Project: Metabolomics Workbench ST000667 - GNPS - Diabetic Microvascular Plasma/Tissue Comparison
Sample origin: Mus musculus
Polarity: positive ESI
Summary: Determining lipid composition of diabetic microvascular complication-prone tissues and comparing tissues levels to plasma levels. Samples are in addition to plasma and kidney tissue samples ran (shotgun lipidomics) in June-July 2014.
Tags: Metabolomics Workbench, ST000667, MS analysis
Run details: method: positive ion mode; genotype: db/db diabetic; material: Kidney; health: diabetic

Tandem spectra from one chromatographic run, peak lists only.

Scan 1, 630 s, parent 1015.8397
MAIN PEAKS	955.7201,1015.8409
OTHER PEAKS	59.0635,116.9697,195.0389,196.0388,197.0399,575.4775,575.5204,577.5209,601.5102,601.5341,603.5316,641.5165,647.5125,742.6448,821.6646,821.6996,842.7067,853.7253,879.7471,930.7247,930.7599,930.8008,933.7612,933.7871,947.6988,952.7068,956.7064,956.7667,957.7693,998.0098,998.8392,998.9061,998.9976,999.0355

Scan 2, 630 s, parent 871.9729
MAIN PEAKS	59.0628,313.2765,789.7414,811.7990,813.6779,853.8652

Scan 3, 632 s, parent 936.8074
MAIN PEAKS	591.5341,630.6188,632.6323,637.5106,854.7211,905.7518,919.7682
OTHER PEAKS	311.2387,589.5353,601.5224,614.6274,623.4874,623.5182,625.5148,649.5085,649.5316,651.5355,651.5890,652.6167,663.5396,830.7067,853.7221,859.6953,901.7322,918.8439,918.8695,918.9019

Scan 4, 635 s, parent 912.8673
MAIN PEAKS	262.2511,628.5963,630.6143,830.7235
OTHER PEAKS	264.2659,280.2653,546.5213,551.5039,565.5136,579.5322,591.5281,600.6019,602.5825,604.5911,610.5875,611.4969,612.6025,613.5191,625.5172,627.5311,632.6277,639.5261,639.5848,894.8630,895.7682,895.8063

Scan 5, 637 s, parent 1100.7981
MAIN PEAKS	281.0472,355.0679,371.1015,445.1192,906.7642,1100.8041
OTHER PEAKS	195.0362,266.9991,299.0621,341.0109,356.0732,359.0281,372.0966,429.0733,429.0856,429.0986,430.0825,483.3016,503.1104,577.5304,758.4666,818.6114,850.7419,850.7830,855.7485,881.7495,905.7452,1040.7239,1047.9805,1056.7216,1065.0057,1066.1055,1083.7385,1084.1102,1091.7073

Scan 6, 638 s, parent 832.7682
MAIN PEAKS	533.4955,535.5044,537.5185,559.4998,559.5253,561.5179,563.5450,573.4875,587.5322,800.7568,815.7023,815.7961,832.7617
OTHER PEAKS	85.1015,99.1185,184.0741,239.2434,337.2638,509.4798,547.4636,551.4931,563.5117,575.4928,575.5347,587.5598,589.5349,589.5726,601.5092,773.5131,797.7275,797.8411,800.7914,815.7493,815.8606,829.7045

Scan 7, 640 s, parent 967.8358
MAIN PEAKS	882.7567,967.8361
OTHER PEAKS	59.0629,195.0361,619.5076,639.5594,885.7662,907.7630,909.7958,923.7604,964.7427

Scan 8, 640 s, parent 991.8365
MAIN PEAKS	797.7834,909.7771,931.7184,947.7538,991.8361
OTHER PEAKS	59.0610,59.0674,327.2246,551.5106,577.5024,577.5323,578.5299,623.5162,631.6177,643.5150,643.5309,643.5959,718.6361,724.6984,881.7681,882.7533,906.7502,908.7626,909.7281,931.7454,931.7956,933.7733,947.7833,956.8335,967.8466,974.8645

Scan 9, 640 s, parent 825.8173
MAIN PEAKS	551.4996,552.5043,825.8076
OTHER PEAKS	239.2349,523.4682,524.4719,549.7302,579.5368,580.5329,686.6890,752.7249

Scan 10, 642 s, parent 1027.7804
MAIN PEAKS	195.0361,1027.7794
OTHER PEAKS	59.0620,116.9714,143.1161,679.5491,680.5651,682.5590,876.7994,877.7739,881.7413,881.7551,882.7248,882.7750,882.7940,887.7364,907.7546,909.7646,933.7656,945.7709,964.6362,967.7507,967.7903,969.8154,983.7872,983.8200,1008.9361,1009.9427,1009.9790,1010.0244,1010.7255,1011.0306

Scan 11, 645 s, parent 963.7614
MAIN PEAKS	881.7538,963.7682
OTHER PEAKS	616.6006,618.5637,628.5385,690.6262,769.7532,881.9482,903.6949,928.8030,946.7955,946.8566

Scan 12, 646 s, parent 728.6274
MAIN PEAKS	301.2894,383.3663,728.6344
OTHER PEAKS	135.1176,149.1342,161.1325,163.1488,175.1504,189.1652,191.1824,201.1693,229.1947,243.2072,257.2183,259.2517,271.2436,273.2593,287.2732,313.2864,329.2489,381.3439,711.5979

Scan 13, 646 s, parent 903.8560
MAIN PEAKS	601.5149,602.5206,603.5312,604.5362,605.5485,606.5523,630.5507,886.7913
OTHER PEAKS	574.4923,575.5037,576.5039,577.5160,578.5235,579.5296,580.5373,607.5635,608.5657,629.5465,632.5679,868.7781,885.8795

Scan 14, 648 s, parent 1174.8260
MAIN PEAKS	355.0703,371.0961,1174.8221
OTHER PEAKS	239.1060,266.9904,267.0016,281.0526,282.0429,299.0656,300.0638,341.0196,356.0635,356.0801,359.0371,369.9308,400.9786,416.0390,429.0847,430.0708,445.1203,445.1478,503.1141,519.1368,875.7935,882.1933,896.7693,934.7565,934.8040,1070.4648,1114.6581,1114.7760,1157.9401,1170.9685

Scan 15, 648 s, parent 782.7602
MAIN PEAKS	184.0719,509.4890,537.5244,782.7518
OTHER PEAKS	369.3513,370.3556,523.4608,523.4855,551.4931,551.5163,565.5480,599.4823,599.5024,722.5288,722.5554,723.4889,724.5104

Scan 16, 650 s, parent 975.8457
MAIN PEAKS	975.8469
OTHER PEAKS	59.0634,195.0343,602.5273,606.5474,617.6192,627.5617,629.5399,629.5789,780.5590,781.5511,781.7424,899.9084,909.7827,915.7428,941.0115,957.9423,958.8385,958.9041,959.0085

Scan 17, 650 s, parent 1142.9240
MAIN PEAKS	1142.9403
OTHER PEAKS	59.0618,59.0701,195.0307,196.0378,253.0779,273.2572,282.2798,457.2075,481.4465,756.5756,883.7642,948.7874,1082.7902,1108.0132,1108.0554,1108.1001,1108.1534,1124.9614,1125.0419,1125.9213,1125.9866,1126.1360

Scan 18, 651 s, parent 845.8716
MAIN PEAKS	787.6065,828.8570,845.8759
OTHER PEAKS	59.0634,59.0733,153.1656,184.0697,195.0342,195.0451,196.0371,572.4845,588.5299,589.5434,628.5414,754.7440,787.6761,813.7614,813.7904,827.8706,828.7825,828.9044

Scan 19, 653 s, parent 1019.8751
MAIN PEAKS	825.8203,937.8112,959.7561
OTHER PEAKS	59.0614,281.0471,355.0733,356.0698,357.0651,371.1021,371.1654,429.0933,503.1084,577.5135,579.5247,605.5374,605.5723,647.5005,651.5613,674.6049,718.6325,752.7419,879.8052,883.7826,885.7713,909.7974,934.7606,934.7906,934.8172,936.7884,936.8235,960.7554,961.6850,975.7814,975.8052,1002.8732,1002.9402

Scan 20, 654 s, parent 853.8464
MAIN PEAKS	551.5012,552.5055,579.5308,580.5369
OTHER PEAKS	523.4686,524.4741,607.5696,608.5648,780.7505,851.0535

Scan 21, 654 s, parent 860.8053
MAIN PEAKS	537.5203,563.5341,565.5518,587.5355,828.7864,843.7874,860.7984
OTHER PEAKS	59.0640,71.0882,113.1349,184.0723,559.4890,559.5216,561.5201,561.5489,573.4675,573.4890,575.4919,587.5866,589.5100,589.5485,589.5739,591.5579,601.4974,601.5206,603.5392,603.5562,615.5441,615.5740,825.8454,827.7872,843.7535,843.8531,843.8651,843.8983,857.7213

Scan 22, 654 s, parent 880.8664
MAIN PEAKS	577.5178,578.5228,579.5273,580.5373,581.5416,605.5489,606.5528,607.5577
OTHER PEAKS	550.4915,551.5007,552.5065,553.5068,608.5687,609.5691,634.5836,863.7837,877.9883

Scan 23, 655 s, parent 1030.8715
MAIN PEAKS	1030.8706
OTHER PEAKS	182.1933,311.2308,605.5491,645.4854,647.4967,685.5826,685.6118,707.5931,709.6036,729.6306,729.6588,731.5661,731.5928,731.6531,733.5743,733.6047,757.6429,757.6798,836.6118,871.7667,872.7686,872.8094,909.7972,910.7856,953.5573,965.5884,970.7549,988.7828,995.6445,996.0342,1013.6630,1013.8167,1013.8502,1013.9180,1014.0298

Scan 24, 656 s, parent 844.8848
MAIN PEAKS	786.5994,827.8468,827.8794
OTHER PEAKS	59.0632,133.0979,137.1243,151.1514,184.0770,287.2692,337.3052,659.5839,786.5494,786.5745,827.7746

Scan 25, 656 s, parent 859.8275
MAIN PEAKS	827.7917,842.8125
OTHER PEAKS	59.0686,275.1759,754.7253,776.5443,799.5894,809.7732,827.7580,827.8342,827.8504,842.7656,842.8872

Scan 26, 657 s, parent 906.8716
MAIN PEAKS	576.5057,577.5114,603.5360,604.5359,605.5403,606.5540,607.5554,608.5665,609.5698,633.5746,871.7691
OTHER PEAKS	263.2389,341.3042,549.4685,575.4984,578.5250,579.5292,580.5340,581.5401,601.5120,631.5485,632.5669,634.5831,635.5881,889.8107

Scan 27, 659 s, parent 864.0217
MAIN PEAKS	563.5392,564.5368,578.5181,589.5536,590.5587,846.7980
OTHER PEAKS	59.0627,97.1021,197.0775,536.5026,537.5393,565.5341,566.3835,576.4962,577.5081,577.5605,591.5778,592.5747,603.5093,603.5457,604.5313,605.5511,605.5688,606.5446,617.5941,752.7311,805.5607,810.8729,825.7661,825.8164,828.9051,828.9284,846.8928

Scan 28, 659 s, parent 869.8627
MAIN PEAKS	580.5368,581.5400,582.5432
OTHER PEAKS	253.2485,254.2553,579.5294

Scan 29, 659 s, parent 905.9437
MAIN PEAKS	575.5018,576.4993,603.5308,604.5347,605.5444,606.5515,607.5613,608.5690,631.5596,632.5691,633.5834,634.5822,662.6138
OTHER PEAKS	263.2407,398.3697,425.4080,519.4420,520.4423,547.4736,548.4734,577.5217,578.5244,580.5499,636.5862,648.5958,661.6071,888.8054,888.9247

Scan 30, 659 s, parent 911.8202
MAIN PEAKS	566.5574,911.8148
OTHER PEAKS	59.0626,293.2283,294.2382,311.2393,312.2430,315.2330,341.2993,565.5552,579.5252,581.5392,604.5278,606.5538,609.5303,610.5240,619.5240,624.4970,624.5229,625.4896,626.5161,627.5263,628.5164,637.5378,637.5645,638.5508,651.5367,651.5647,652.5423,654.5438,818.5307,829.5444,851.8162,894.7834,908.9874

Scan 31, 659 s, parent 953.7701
MAIN PEAKS	871.7675,953.7752
OTHER PEAKS	601.5148

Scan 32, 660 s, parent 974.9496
MAIN PEAKS	956.9166,974.9407
OTHER PEAKS	59.0635,195.0362,616.6142,632.6150,663.6853,816.7441,871.7414,871.7747,871.8506,872.7576,872.7848,873.7811,892.7655,892.7890,892.8289,914.7673,939.9096,939.9943,957.9287,957.9528,958.0012,958.0554

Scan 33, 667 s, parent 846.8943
MAIN PEAKS	829.8619,846.8976
OTHER PEAKS	85.1057,127.1500,141.1651,184.0735,185.1571,195.0302,195.0399,227.1978,255.2283,265.2486,283.2599,297.2749,339.3282,367.3535,369.3419,423.4091,451.4634,547.4623,566.5505,573.4866,575.5004,589.5483,591.6130,661.6156,724.9001,726.5464,727.7681,786.5167,788.5992,788.6201,788.6696,811.8558,811.8895,829.9230

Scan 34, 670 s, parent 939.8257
MAIN PEAKS	593.5833,594.5872,939.8383
OTHER PEAKS	293.2242,294.2271,311.2362,312.2412,609.5209,610.5258,637.5522,638.5557,651.5339,652.5361,654.5498,666.5860,679.5611,680.5656,682.5767,922.8264

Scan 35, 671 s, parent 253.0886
MAIN PEAKS	59.0634,116.9684,195.0361
OTHER PEAKS	88.9373,92.9292,114.9524,134.9796,152.9849,159.0147,253.0886

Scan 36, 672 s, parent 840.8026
MAIN PEAKS	538.5209,539.5292,565.5541,566.5611,567.5636,782.5794,825.7872
OTHER PEAKS	140.1052,184.0747,537.5123,538.5468,552.5114,567.5222,580.5485,581.5197,581.5419,594.5860,655.5749,752.7106,752.7380,763.4824,763.5253,766.7245,782.5316,782.5436,823.7742,823.7983,825.8508

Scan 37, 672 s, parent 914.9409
MAIN PEAKS	565.5527,613.5605,628.5149,629.5605,641.5878,882.8330,882.8582,897.7964,897.8388,914.9297
OTHER PEAKS	537.5385,563.5238,591.5909,593.5740,593.5966,599.5144,601.5149,613.5403,615.5690,617.5807,619.5934,627.5253,627.5430,631.5498,643.6000,655.5671,656.5607,657.5635,657.5850,840.8824,854.8339,864.8530,882.8926,896.8911,897.9254,911.9072

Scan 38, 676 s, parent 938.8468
MAIN PEAKS	593.5820,637.5530,921.8295,925.8175
OTHER PEAKS	311.2432,369.3535,569.4457,609.5112,609.5314,625.5125,651.5357,653.5412,677.6172,679.5768,681.5539,923.8904

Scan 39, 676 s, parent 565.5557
MAIN PEAKS	195.0361,329.0070,371.0539,565.5533
OTHER PEAKS	71.0882,85.0979,116.9675,195.0627,268.9478,309.3159,311.0023,353.0538

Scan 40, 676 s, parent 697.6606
MAIN PEAKS	59.0637,697.6539
OTHER PEAKS	559.4136,599.4974,680.3643
